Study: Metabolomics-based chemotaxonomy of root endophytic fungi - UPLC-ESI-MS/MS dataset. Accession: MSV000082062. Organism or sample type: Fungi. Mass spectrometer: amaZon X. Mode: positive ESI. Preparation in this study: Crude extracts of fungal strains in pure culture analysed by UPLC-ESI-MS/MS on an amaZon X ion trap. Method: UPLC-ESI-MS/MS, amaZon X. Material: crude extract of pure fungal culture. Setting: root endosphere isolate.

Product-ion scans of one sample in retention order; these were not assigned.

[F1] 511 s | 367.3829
# mz	INTENSITY %
162.983	20
213.129	25
227.139	100
229.125	8
263.078	13
330.154	13
345.960	9
348.085	15
349.121	7
350.088	10
356.678	8
357.172	20
358.127	43
359.206	9

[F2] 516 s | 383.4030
# mz	INTENSITY %
176.996	24
177.903	2
229.121	100
230.090	12
259.067	2
329.267	7
365.174	6
366.249	3

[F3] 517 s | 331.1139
# mz	INTENSITY %
147.114	10
187.167	21
189.180	12
247.066	12
251.171	9
255.128	9
265.214	7
273.145	14
293.126	24
294.128	9
295.136	9
311.176	100
312.188	20
313.162	24

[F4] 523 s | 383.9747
# mz	INTENSITY %
177.046	100
189.122	4
229.106	45
230.091	7
231.156	90
271.077	3
290.179	2
328.788	3
334.126	3
362.145	3
365.190	12
366.157	4
367.098	4
375.276	3

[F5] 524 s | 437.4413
# mz	INTENSITY %
273.066	27
281.151	24
283.185	32
303.106	100
321.101	33
367.224	28
391.232	87
401.199	31
407.253	27
417.206	44
418.211	70
419.239	54
420.227	21
421.215	38

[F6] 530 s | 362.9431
# mz	INTENSITY %
189.130	13
191.115	8
265.200	8
283.223	20
293.173	18
301.190	9
311.183	61
312.174	17
325.203	60
326.227	15
329.182	22
343.187	100
344.210	20
345.174	14

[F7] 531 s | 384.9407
# mz	INTENSITY %
177.036	6
193.012	17
194.031	2
229.131	10
231.109	3
313.246	4
321.250	4
329.231	3
339.242	4
349.172	4
365.113	3
367.236	100
368.189	12

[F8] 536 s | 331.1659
# mz	INTENSITY %
189.194	13
191.177	18
203.148	8
221.063	11
223.135	7
253.177	8
267.168	9
277.174	11
293.153	9
295.156	58
296.181	11
311.173	13
313.201	100
314.186	16

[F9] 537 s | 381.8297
# mz	INTENSITY %
177.029	100
178.027	6
211.234	2
227.081	50
228.154	12
229.089	3
237.057	3
258.929	3
319.193	4
360.092	2
365.195	2

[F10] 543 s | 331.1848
# mz	INTENSITY %
147.115	8
187.088	9
189.168	20
201.193	10
269.144	11
273.113	9
283.208	10
285.126	14
287.178	10
293.155	22
295.131	15
311.151	100
312.212	23
313.213	30

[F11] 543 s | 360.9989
# mz	INTENSITY %
187.131	11
189.178	14
201.156	9
251.138	9
265.203	9
283.174	23
293.151	32
301.254	14
311.166	100
312.163	11
325.177	66
326.192	8
329.154	33
343.166	41

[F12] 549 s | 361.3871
# mz	INTENSITY %
189.117	13
191.132	13
251.148	11
265.137	10
283.198	31
293.124	31
301.139	13
311.169	100
312.134	11
325.198	65
326.173	16
329.183	54
342.250	38
343.159	72

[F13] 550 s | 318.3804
# mz	INTENSITY %
106.140	6
137.084	5
159.111	10
219.043	32
243.178	4
270.272	7
271.215	6
281.152	8
282.304	84
298.327	9
299.206	6
300.293	100
301.053	6
303.053	6

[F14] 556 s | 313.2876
# mz	INTENSITY %
157.099	8
189.151	14
191.130	7
211.142	9
225.095	7
235.147	8
239.056	7
253.148	13
267.186	21
271.278	7
277.222	13
294.273	32
295.151	100
296.128	16

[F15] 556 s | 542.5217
# mz	INTENSITY %
295.147	22
313.154	63
325.110	40
331.235	100
332.174	15
334.100	24
420.194	30
420.660	33
429.246	21
429.723	27
438.138	34
524.323	37
533.267	51
533.766	27

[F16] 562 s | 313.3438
# mz	INTENSITY %
147.116	8
159.080	7
161.081	7
189.162	21
201.065	9
251.168	9
253.112	12
255.131	7
267.179	28
277.220	20
293.165	25
294.232	46
295.185	100
296.201	23

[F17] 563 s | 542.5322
# mz	INTENSITY %
271.020	100
271.972	17
285.037	50
409.292	21
429.178	29
481.091	30
497.055	22
500.018	27
507.308	22
511.228	34
523.151	82
524.176	43
524.355	17
525.107	64

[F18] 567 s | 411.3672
# mz	INTENSITY %
147.048	4
163.047	4
271.108	100
272.131	14
351.180	16
352.155	4

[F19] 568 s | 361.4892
# mz	INTENSITY %
159.128	9
189.144	9
201.174	63
203.158	25
237.042	10
251.090	11
283.266	14
293.124	36
301.235	9
311.204	86
325.160	56
329.147	34
342.262	14
343.211	100

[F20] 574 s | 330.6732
# mz	INTENSITY %
187.104	9
189.170	21
191.148	10
201.151	11
203.195	25
235.115	9
267.221	10
277.155	8
294.255	12
295.198	67
296.179	8
312.272	9
313.199	100
314.121	10

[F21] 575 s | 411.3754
# mz	INTENSITY %
147.117	4
163.038	5
211.026	2
267.218	3
271.145	100
272.135	13
336.318	3
351.189	20
352.153	2
391.321	4
393.186	4
394.313	6

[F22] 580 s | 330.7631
# mz	INTENSITY %
187.117	8
189.148	11
201.125	23
203.151	19
221.107	6
235.125	8
253.243	9
277.177	10
293.138	6
295.166	59
296.205	7
311.188	7
313.180	100
314.128	8

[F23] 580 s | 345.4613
# mz	INTENSITY %
187.130	10
189.170	19
191.184	15
201.103	8
237.166	8
253.161	9
267.170	8
277.219	12
295.181	80
296.179	18
313.162	69
314.174	12
327.190	100
328.176	19

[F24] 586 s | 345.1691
# mz	INTENSITY %
189.043	8
191.015	10
240.279	14
282.243	57
295.166	43
300.284	100
301.267	24
308.319	11
309.215	13
311.128	10
313.148	49
326.315	57
327.187	86
328.171	9

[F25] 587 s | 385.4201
# mz	INTENSITY %
177.042	100
296.023	5
324.327	4
325.192	20
326.156	6
338.099	4
339.120	9
347.086	5
365.239	4
366.075	4
367.207	96
368.174	17
369.179	7
381.928	4

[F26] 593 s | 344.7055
# mz	INTENSITY %
155.079	51
185.043	31
187.130	44
199.081	33
203.121	100
225.133	55
241.267	50
267.156	55
285.301	37
295.229	63
313.137	63
325.159	49
326.165	39
327.172	58

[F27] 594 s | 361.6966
# mz	INTENSITY %
159.099	11
187.088	17
189.188	15
251.123	11
283.157	19
293.180	40
294.162	15
301.137	13
311.132	100
312.102	15
325.175	54
326.126	13
329.198	31
343.135	49

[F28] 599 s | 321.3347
# mz	INTENSITY %
109.144	7
121.096	7
123.075	19
179.132	100
180.148	13
187.157	13
205.174	7
253.140	11
261.249	16
265.155	75
266.141	13
275.257	7
303.249	78
304.236	11

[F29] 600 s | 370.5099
# mz	INTENSITY %
116.147	100
117.130	12
135.146	6
212.101	6
229.075	7
280.197	39
281.285	13
298.270	78
299.246	17
309.257	8
334.253	17
351.179	17
352.287	21
362.743	5

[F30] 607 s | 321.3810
# mz	INTENSITY %
123.093	17
129.022	9
131.002	14
147.099	9
177.148	11
179.138	100
180.153	12
205.205	9
233.253	19
265.172	56
285.288	12
301.253	11
303.233	69
304.222	26

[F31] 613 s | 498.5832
# mz	INTENSITY %
236.105	9
479.370	15
480.331	100
481.334	31
482.382	5

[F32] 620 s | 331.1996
# mz	INTENSITY %
185.078	8
189.154	11
211.102	9
223.084	9
229.158	7
235.046	9
237.115	7
240.229	80
277.109	10
293.157	10
295.227	49
311.164	54
312.151	8
313.160	100

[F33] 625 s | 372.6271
# mz	INTENSITY %
116.123	68
117.116	9
265.236	12
270.303	2
282.243	47
283.198	7
283.322	2
300.236	100
301.320	22
336.307	14
354.311	42
355.278	4
355.427	4

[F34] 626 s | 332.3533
# mz	INTENSITY %
185.142	4
187.121	5
189.155	5
203.063	9
221.066	10
223.053	5
240.273	100
241.303	9
263.209	4
295.173	43
296.281	5
312.256	8
313.173	56
314.200	17

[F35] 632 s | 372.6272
# mz	INTENSITY %
117.143	6
265.266	8
268.225	7
282.283	42
283.281	65
300.285	100
301.331	19
310.211	8
311.328	7
327.141	3
336.382	6
353.208	12
354.307	50
355.342	15

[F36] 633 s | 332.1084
# mz	INTENSITY %
147.142	5
187.182	7
189.175	14
191.169	9
201.159	5
203.127	4
221.101	7
223.121	5
267.175	5
277.212	10
295.184	60
296.185	13
313.174	100
314.215	23

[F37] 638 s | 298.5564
# mz	INTENSITY %
111.271	9
149.270	9
185.924	6
270.491	27
282.334	100

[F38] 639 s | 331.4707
# mz	INTENSITY %
109.101	6
161.071	6
187.081	5
189.126	19
191.153	5
221.198	8
223.088	7
249.120	5
257.214	4
277.312	7
295.151	63
296.140	14
313.173	100
314.189	18

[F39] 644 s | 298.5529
# mz	INTENSITY %
105.066	9
170.990	9
186.928	5
191.115	5
215.116	5
229.053	7
243.108	7
244.209	11
249.051	7
259.022	7
269.227	17
278.878	6
279.208	100
280.210	23

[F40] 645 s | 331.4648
# mz	INTENSITY %
161.110	2
177.133	3
187.129	4
189.159	9
191.142	8
221.117	5
253.179	5
271.155	5
277.212	5
278.217	3
295.198	41
296.202	9
313.167	100
314.169	23

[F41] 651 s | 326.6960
# mz	INTENSITY %
186.205	100
187.137	12
297.086	3

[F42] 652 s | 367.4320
# mz	INTENSITY %
112.022	3
177.031	100
209.897	4
254.116	3
267.051	4
272.053	4
295.085	4
296.212	5
319.241	3
321.265	9
324.306	14
334.196	4
348.169	5
349.320	3

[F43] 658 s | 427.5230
# mz	INTENSITY %
256.127	15
261.151	16
265.111	12
283.163	19
284.127	18
285.141	20
302.060	15
309.355	13
325.137	11
339.211	18
391.296	19
408.288	41
409.275	100
410.301	29

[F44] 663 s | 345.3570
# mz	INTENSITY %
189.211	21
191.147	16
203.141	10
235.123	13
237.116	10
253.148	11
267.190	14
277.183	21
295.199	94
296.181	18
313.201	63
314.201	9
327.199	100
328.201	20

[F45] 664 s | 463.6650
# mz	INTENSITY %
247.037	16
271.940	11
337.153	40
366.145	9
368.090	9
385.279	37
396.118	10
398.121	100
399.139	33
400.143	9
401.131	52
402.084	11
413.734	10
444.097	15

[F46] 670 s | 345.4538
# mz	INTENSITY %
147.106	11
189.170	25
191.100	24
225.130	11
237.087	11
253.118	11
267.138	19
277.207	15
295.140	88
296.171	24
313.168	68
314.166	11
327.194	100
328.199	41

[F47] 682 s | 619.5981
# mz	INTENSITY %
265.151	2
362.264	3
455.246	4
499.347	100
500.352	23
501.315	4
539.297	14
540.364	2
600.140	4

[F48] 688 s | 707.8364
# mz	INTENSITY %
525.188	9
564.387	3
587.381	100
588.421	28
589.395	6
603.345	2
627.346	5
688.230	2
689.329	3
690.368	2

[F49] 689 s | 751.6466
# mz	INTENSITY %
569.278	13
587.438	4
591.487	3
631.389	100
632.399	35
633.474	4
663.262	3
709.365	9
710.319	6
711.312	4
731.499	4
732.252	4
732.518	3
734.491	6

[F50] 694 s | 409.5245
# mz	INTENSITY %
213.111	20
251.129	13
263.178	11
265.189	8
267.143	100
268.120	17
293.168	8
295.159	15
307.224	11
309.209	42
321.223	32
322.207	11
391.253	39
392.268	8

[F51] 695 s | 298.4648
# mz	INTENSITY %
140.016	22
153.174	27
186.871	26
205.084	31
212.991	25
238.273	34
263.238	100
268.989	22
269.182	36
274.054	32
279.188	45
280.067	23
281.107	52
285.210	50

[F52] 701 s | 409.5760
# mz	INTENSITY %
213.138	14
267.181	39
268.095	12
285.249	11
309.155	12
321.189	14
334.105	100
335.117	70
339.158	14
378.163	62
379.130	11
390.075	10
391.262	71
392.280	11

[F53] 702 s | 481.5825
# mz	INTENSITY %
177.001	5
283.125	26
284.202	3
355.192	100
356.204	15
451.291	3
460.408	4
463.248	10
464.399	6
465.303	27
466.325	4
470.700	2
478.931	2

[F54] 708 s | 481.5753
# mz	INTENSITY %
283.123	28
353.230	9
355.186	100
356.199	38
371.129	11
383.178	8
403.334	8
423.229	13
462.249	9
463.205	23
464.322	10
464.858	8
465.331	81
466.296	10

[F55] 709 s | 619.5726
# mz	INTENSITY %
377.091	15
437.218	18
441.247	12
473.180	11
499.338	100
500.376	52
560.237	11
573.277	13
581.113	13
589.197	17
599.192	35
600.209	35
601.194	13
602.341	11

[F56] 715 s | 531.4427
# mz	INTENSITY %
247.082	53
349.085	53
350.205	44
369.094	40
435.678	42
463.245	61
467.385	95
471.295	44
491.678	50
510.522	65
512.385	100
514.010	51
514.317	42
521.296	44

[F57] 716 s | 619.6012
# mz	INTENSITY %
372.136	6
437.150	10
467.291	10
499.340	100
500.344	32
533.928	7
539.355	17
559.224	6
583.147	7
596.263	8
600.088	12
600.485	9
601.228	20
602.334	15

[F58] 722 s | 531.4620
# mz	INTENSITY %
272.146	53
349.176	42
411.269	44
417.202	36
451.281	66
485.152	37
486.288	35
500.180	35
511.161	39
512.003	35
512.325	100
513.102	51
514.216	52
514.407	35

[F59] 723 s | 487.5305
# mz	INTENSITY %
221.153	77
407.148	88
407.283	34
409.293	42
411.050	28
426.382	71
427.330	46
428.223	29
443.256	31
445.321	44
466.005	28
468.193	43
469.206	100
470.336	86

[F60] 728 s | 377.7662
# mz	INTENSITY %
129.070	12
142.162	13
143.124	10
157.079	75
159.153	99
160.140	13
171.103	100
183.132	21
185.132	17
197.095	31
211.123	17
251.103	25
253.149	55
293.194	23

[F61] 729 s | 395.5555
# mz	INTENSITY %
251.191	35
253.208	13
269.190	42
271.218	13
283.189	10
293.239	35
294.236	12
307.243	23
311.226	100
312.189	21
325.229	16
335.285	10
377.320	96
378.298	28

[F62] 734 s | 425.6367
# mz	INTENSITY %
175.167	3
189.084	9
193.186	3
213.064	4
231.107	12
301.144	4
325.251	3
337.181	4
379.228	4
389.232	5
397.255	11
407.258	100
408.236	29
409.324	6

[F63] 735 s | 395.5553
# mz	INTENSITY %
223.161	8
227.107	10
251.166	40
253.138	11
269.127	38
271.131	11
293.227	29
307.257	23
311.217	100
312.234	13
325.185	25
353.233	11
377.325	82
378.304	20

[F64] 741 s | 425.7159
# mz	INTENSITY %
231.171	10
283.084	7
285.186	40
301.133	11
339.131	6
379.395	7
389.281	7
391.414	5
397.292	10
398.251	8
406.266	5
407.246	100
408.244	19
409.252	24

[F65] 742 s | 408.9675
# mz	INTENSITY %
211.108	75
212.084	17
213.088	11
251.117	12
265.093	17
267.149	26
269.174	100
270.176	15
283.074	17
285.164	21
295.186	16
321.238	11
391.228	31
392.259	16

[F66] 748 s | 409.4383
# mz	INTENSITY %
211.146	49
213.148	22
227.090	19
229.107	16
241.215	23
265.152	21
267.156	22
269.133	100
283.112	26
285.139	35
321.234	17
390.299	17
391.225	85
392.268	34

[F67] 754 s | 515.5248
# mz	INTENSITY %
185.084	31
325.128	22
326.090	7
350.204	10
415.207	34
418.262	8
439.118	8
457.326	100
458.356	27
459.420	9
469.057	7
496.189	7
497.160	10
498.285	9

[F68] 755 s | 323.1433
# mz	INTENSITY %
107.092	7
119.120	7
133.139	6
167.139	6
179.156	23
189.219	7
213.148	5
235.162	6
253.092	8
265.145	22
266.209	7
303.207	18
305.278	100
306.274	20

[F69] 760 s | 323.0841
# mz	INTENSITY %
121.146	10
179.197	56
180.136	15
187.114	13
189.088	11
209.210	12
223.029	10
265.155	71
266.134	11
280.999	15
285.238	11
303.224	100
304.242	40
305.184	90

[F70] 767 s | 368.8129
# mz	INTENSITY %
135.101	9
159.093	9
175.096	11
177.074	11
201.166	17
295.156	14
322.104	11
323.307	39
324.301	7
326.075	10
327.078	12
348.202	12
351.211	100
352.196	40

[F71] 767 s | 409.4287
# mz	INTENSITY %
229.130	34
243.132	89
257.137	39
267.158	34
281.183	38
283.169	78
284.135	34
295.190	31
323.177	42
339.177	33
351.221	44
389.232	32
390.303	44
391.280	100

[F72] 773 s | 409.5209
# mz	INTENSITY %
223.114	17
227.109	19
249.147	18
265.122	13
266.139	12
267.166	50
283.172	22
284.139	100
285.146	74
286.172	19
307.175	18
365.299	23
391.277	70
392.316	14

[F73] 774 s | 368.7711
# mz	INTENSITY %
176.974	8
229.223	5
241.174	5
253.137	5
255.141	6
259.147	8
281.264	6
295.121	6
313.151	8
323.293	39
324.262	11
325.291	8
351.199	100
358.058	6

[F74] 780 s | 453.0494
# mz	INTENSITY %
281.129	11
295.157	32
309.164	84
311.200	17
325.151	64
410.255	24
411.216	97
413.200	100
430.861	11
431.989	27
432.498	23
432.801	16
433.315	23
434.136	12

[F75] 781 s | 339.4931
# mz	INTENSITY %
135.173	4
191.144	4
199.159	6
213.157	6
227.189	8
237.205	4
241.203	8
251.253	4
255.229	7
269.150	6
303.344	28
304.284	5
321.291	100
322.299	11

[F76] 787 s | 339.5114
# mz	INTENSITY %
152.084	11
181.198	22
186.210	11
192.086	11
229.042	24
261.241	13
303.283	68
304.024	15
316.116	11
321.096	100
321.339	56
322.226	83
337.035	10

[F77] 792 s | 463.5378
# mz	INTENSITY %
270.960	4
337.128	16
338.317	5
343.178	7
355.215	100
356.245	19
377.148	6
391.042	7
404.367	6
405.268	7
407.161	6
419.149	6
445.293	25
446.247	11

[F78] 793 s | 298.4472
# mz	INTENSITY %
142.131	45
158.065	55
183.835	33
185.950	100
192.210	33
211.155	98
224.210	43
224.991	34
237.022	36
241.182	40
242.022	56
245.178	36
256.259	35
279.244	56

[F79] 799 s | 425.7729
# mz	INTENSITY %
253.036	10
255.189	37
283.167	67
299.120	25
301.141	18
337.128	17
363.232	12
379.258	40
381.243	20
383.275	16
397.319	30
407.261	100
408.288	34
409.316	27

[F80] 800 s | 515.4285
# mz	INTENSITY %
232.028	3
255.085	3
309.084	3
347.206	3
358.068	5
380.240	3
392.386	3
395.310	100
396.358	17
403.241	3
412.310	3
435.319	31
469.443	4
495.487	3

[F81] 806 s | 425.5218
# mz	INTENSITY %
161.024	21
175.127	15
255.155	32
281.188	18
283.150	60
299.134	25
301.170	20
369.300	13
379.296	39
381.267	20
383.253	15
406.274	65
407.270	100
408.258	79

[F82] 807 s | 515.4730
# mz	INTENSITY %
257.319	10
311.240	12
395.319	100
396.225	12
435.321	78
435.869	9
436.319	28
452.209	9
470.237	9
479.352	11
496.256	12
496.652	9
497.239	26
513.332	11

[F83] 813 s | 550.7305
# mz	INTENSITY %
282.275	8
294.275	100
295.282	23
296.272	2
300.248	18
301.281	4
370.275	4
370.738	4
371.295	2
532.473	10
533.468	3

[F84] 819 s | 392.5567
# mz	INTENSITY %
274.203	4
276.237	10
312.286	4
330.265	17
331.331	3
342.401	5
344.288	23
360.302	16
361.327	3
362.272	100
363.248	20
364.310	6
374.304	11
375.278	6

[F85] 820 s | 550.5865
# mz	INTENSITY %
282.225	8
294.292	100
295.163	9
297.244	6
300.300	17
341.223	9
370.252	71
370.752	69
371.287	24
371.793	13
399.220	6
465.156	8
532.416	12
533.314	7

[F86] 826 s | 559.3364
# mz	INTENSITY %
429.303	10
439.318	100
440.361	32
479.270	88
480.288	22
498.941	13
501.331	14
513.171	16
523.229	11
539.276	20
541.171	23
542.425	15
543.349	17
557.412	14

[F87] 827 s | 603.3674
# mz	INTENSITY %
239.067	3
295.268	3
440.410	2
483.333	100
484.364	23
485.385	3
499.314	6
523.332	18
524.290	4

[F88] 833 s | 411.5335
# mz	INTENSITY %
161.074	15
191.076	14
231.137	18
267.056	20
269.184	46
271.145	15
285.147	70
286.183	17
287.127	100
288.178	14
341.203	36
353.334	19
393.275	38
394.273	16

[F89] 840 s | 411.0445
# mz	INTENSITY %
189.092	15
217.081	7
257.174	7
267.113	7
283.173	28
284.167	7
285.161	100
286.122	19
297.182	7
311.156	7
321.173	8
339.186	37
340.261	10
391.307	14

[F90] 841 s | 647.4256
# mz	INTENSITY %
441.263	4
483.385	3
507.352	15
508.371	6
509.424	4
527.378	100
528.388	29
529.417	6
567.375	7
568.231	2
601.223	2
613.270	2
645.503	4

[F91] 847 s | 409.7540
# mz	INTENSITY %
189.059	18
190.001	16
217.077	14
267.146	22
269.226	21
283.147	63
285.151	100
286.181	31
339.203	26
340.151	16
363.245	21
391.294	72
392.269	23
393.244	16
